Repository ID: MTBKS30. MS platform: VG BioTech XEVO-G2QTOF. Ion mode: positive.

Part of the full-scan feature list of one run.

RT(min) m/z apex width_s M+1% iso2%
0.93 383.069 8.3e1 5 - -
0.95 381.079 2.0e3 4 18 -
1.34 76.023 1.2e2 3 - -
1.37 309.100 8.6e1 7 - -
1.37 180.044 5.9e1 3 - -
1.38 308.091 7.1e2 6 - -
1.38 233.066 9.7e1 6 - -
1.39 162.022 3.4e2 7 - -
1.39 130.052 1.4e2 3 - -
1.40 76.019 1.5e2 5 - -
1.40 116.016 1.3e2 4 - -
1.40 144.013 9.5e1 4 - -
1.40 245.053 5.5e1 6 - -
1.40 179.048 7.4e2 5 - -
1.40 233.056 3.1e2 4 - -
1.40 84.043 1.3e2 3 - -
1.54 68.997 1.4e2 5 - -
1.58 130.047 7.5e1 6 - -
1.58 111.008 3.5e1 8 - -
1.64 68.998 6.4e1 3 - -
1.64 130.051 5.8e1 3 - -
1.73 84.045 7.0e1 8 - -
1.82 86.096 4.8e2 7 - -
1.88 132.106 9.2e1 7 - -
1.89 132.101 1.8e2 8 - -
2.13 163.040 1.5e2 3 - -
2.20 145.025 2.0e2 1 - -
2.21 164.044 1.9e2 2 - -
2.21 135.042 3.0e2 3 - -
2.21 89.039 1.8e2 2 - -
2.21 107.049 6.4e1 2 - -
2.22 251.139 1.9e3 3 16 -
2.22 89.108 3.6e2 3 - -
2.22 234.111 3.1e2 4 - -
2.22 72.082 1.7e2 3 - -
2.23 163.039 1.8e3 3 - -
2.23 145.029 4.8e2 2 - -
2.23 117.034 2.6e2 3 - -
2.24 72.079 2.6e2 3 - -
2.25 164.037 1.8e2 2 - -
2.26 234.119 6.8e1 2 - -
2.28 120.081 2.6e3 3 13 -
2.28 166.088 4.6e2 3 - -
2.28 103.057 1.3e2 4 - -
2.28 103.053 1.8e2 3 - -
2.41 135.040 1.3e2 1 - -
2.42 251.139 2.1e3 4 21 -
2.42 89.108 3.3e2 4 - -
2.42 117.032 2.9e2 4 - -
2.42 115.084 5.9e1 4 - -
2.43 163.039 2.5e3 4 11 -
2.43 234.113 7.5e2 3 - -
2.43 135.044 5.9e2 3 - -
2.43 145.028 4.5e2 4 - -
2.43 146.030 1.3e2 2 - -
2.43 164.035 1.0e2 4 - -
2.43 89.042 7.0e1 4 - -
2.45 234.109 3.7e2 4 - -
2.45 89.038 1.1e2 5 - -
2.47 72.081 1.4e2 2 - -
2.68 117.033 5.8e2 4 - -
2.68 146.033 1.5e2 2 - -
2.69 177.055 2.3e3 4 10 -
2.69 265.155 1.9e3 4 - -
2.69 248.128 2.4e2 4 - -
2.70 89.109 9.2e1 4 - -
2.80 188.070 5.2e2 3 - -
2.80 170.059 7.4e1 3 - -
2.81 146.059 8.1e2 3 - -
2.81 144.083 9.2e1 3 - -
2.83 144.074 8.3e1 3 - -
2.88 145.028 7.8e2 3 - -
2.88 89.035 6.2e1 3 - -
2.89 248.133 2.8e2 2 - -
2.90 177.055 1.6e3 3 - -
2.90 265.156 1.3e3 3 24 -
2.90 146.030 7.0e1 3 - -
2.96 465.103 5.2e2 2 - -
2.97 627.179 1.1e2 3 - -
3.06 164.046 1.9e2 3 - -
3.07 163.039 6.0e3 5 10 -
3.07 145.028 2.6e3 3 7 -
3.08 135.044 1.8e3 5 11 -
3.08 79.056 1.2e2 2 - -
3.09 117.033 1.6e3 5 8 -
3.09 89.039 1.5e3 5 10 -
3.09 107.049 2.5e2 3 - -
3.09 118.042 7.8e1 4 - -
3.10 79.052 1.8e2 4 - -
3.17 147.047 4.4e1 2 - -
3.17 145.027 2.6e2 2 - -
3.17 117.036 1.7e2 2 - -
3.19 135.048 2.1e2 2 - -
3.29 145.030 6.9e1 5 - -
3.38 107.046 7.3e1 4 - -
3.39 135.043 5.1e2 4 13 -
3.39 163.038 2.0e3 3 15 -
3.39 89.039 2.9e2 5 - -
3.40 145.030 7.8e2 4 - -
3.40 146.027 7.7e1 4 - -
3.53 235.180 1.5e3 3 16 -
3.53 86.097 9.2e2 4 7 -
3.66 803.210 1.1e2 1 - -
3.66 852.298 9.9e1 4 - -
3.67 935.238 4.2e1 4 - -
3.67 509.176 3.4e1 2 - -
3.67 934.216 5.7e1 1 - -
3.68 804.188 1.0e2 3 - -
3.68 852.271 8.5e1 1 - -
3.68 932.246 7.1e2 4 - -
3.71 803.181 1.1e2 3 - -
3.75 916.244 1.1e3 2 - -
3.75 818.290 2.0e2 2 - -
3.75 493.185 4.4e1 2 - -
3.75 916.259 9.9e2 2 - -
3.75 179.052 5.5e1 2 - -
3.77 789.205 5.5e1 2 - -
3.80 124.112 3.0e2 2 - -
3.80 124.116 1.1e2 4 - -
3.81 224.165 1.0e3 2 - -
3.90 85.028 6.9e1 4 - -
3.91 611.158 2.8e2 2 - -
3.93 303.051 1.7e3 3 16 -
3.93 466.100 6.0e1 2 - -
3.94 611.169 2.9e2 2 - -
4.00 177.056 3.4e2 1 - -
4.01 344.150 1.4e2 2 - -
4.07 137.023 2.1e2 2 - -
4.07 304.052 1.0e3 3 - -
4.07 153.018 4.5e2 2 - -
4.07 229.052 2.4e2 1 - -
4.08 305.050 1.7e2 1 - -
4.08 137.029 1.4e2 2 - -
4.09 303.050 5.8e3 2 - -
4.09 165.017 2.3e2 2 - -
4.11 287.055 1.2e4 3 18 -
4.11 449.108 3.3e3 4 21 -
4.15 289.058 2.3e2 3 - -
4.19 289.073 6.1e1 1 - -
4.30 529.229 4.8e1 3 - -
4.31 529.201 1.6e2 2 - -
4.31 609.161 4.1e2 3 - -
4.44 648.212 4.8e2 2 - -
4.50 271.061 1.7e3 3 12 -
4.51 433.108 2.6e2 4 - -
4.59 286.045 8.4e1 1 - -
4.60 302.070 1.1e2 2 - -
4.63 301.077 1.4e2 1 - -
4.67 632.221 5.7e2 4 31 -
4.67 493.191 5.6e1 3 - -
4.73 818.291 2.7e2 1 - -
4.75 820.284 1.0e2 3 - -
4.77 818.279 5.8e2 1 - -
4.78 527.192 1.9e2 2 - -
4.78 481.181 5.2e1 3 - -
4.79 649.196 2.0e2 2 - -
4.79 510.181 4.6e1 5 - -
4.79 648.208 2.0e3 2 28 -
4.81 509.188 2.2e2 3 - -
4.81 651.222 6.5e1 1 - -
4.81 650.202 1.6e2 1 - -
4.83 834.273 2.2e3 2 - -
4.86 509.166 6.2e1 2 - -
4.86 687.224 4.8e1 3 - -
4.86 837.273 4.5e1 3 - -
4.90 779.259 1.1e2 2 - -
4.90 779.291 4.2e1 2 - -
4.92 778.264 1.2e2 3 - -
4.97 835.254 8.9e1 4 - -
4.97 834.267 2.6e2 2 - -
5.08 608.154 1.6e2 2 - -
5.09 509.179 2.1e2 3 - -
5.10 607.168 6.2e1 3 - -
5.11 510.186 8.3e1 3 46 -
5.27 509.180 5.2e2 3 - -
5.31 465.188 1.3e2 2 - -
5.32 591.156 7.8e2 3 28 8
5.32 143.085 4.3e1 4 - -
5.33 493.189 5.6e2 4 - -
5.33 451.180 1.3e2 3 - -
5.33 466.204 7.8e1 4 - -
5.34 465.195 1.5e2 3 - -
5.34 159.081 9.7e1 5 - -
5.34 512.186 4.1e1 3 - -
5.34 383.164 3.3e1 6 - -
5.35 159.076 5.8e1 5 - -
5.36 475.171 2.0e2 5 28 -
5.36 511.208 4.7e1 5 - -
5.37 393.209 2.4e1 3 - -
5.44 566.206 8.5e1 1 - -
5.44 565.211 4.0e2 2 - -
5.44 151.076 2.3e1 1 - -
5.45 565.200 2.0e2 2 - -
5.46 566.225 1.1e2 1 - -
5.52 527.192 1.4e3 6 - -
5.52 509.175 4.0e2 4 27 -
5.52 463.174 1.0e2 5 - -
5.53 187.070 1.9e1 6 - -
5.57 481.192 1.8e2 7 - -
5.58 528.198 4.1e2 5 - -
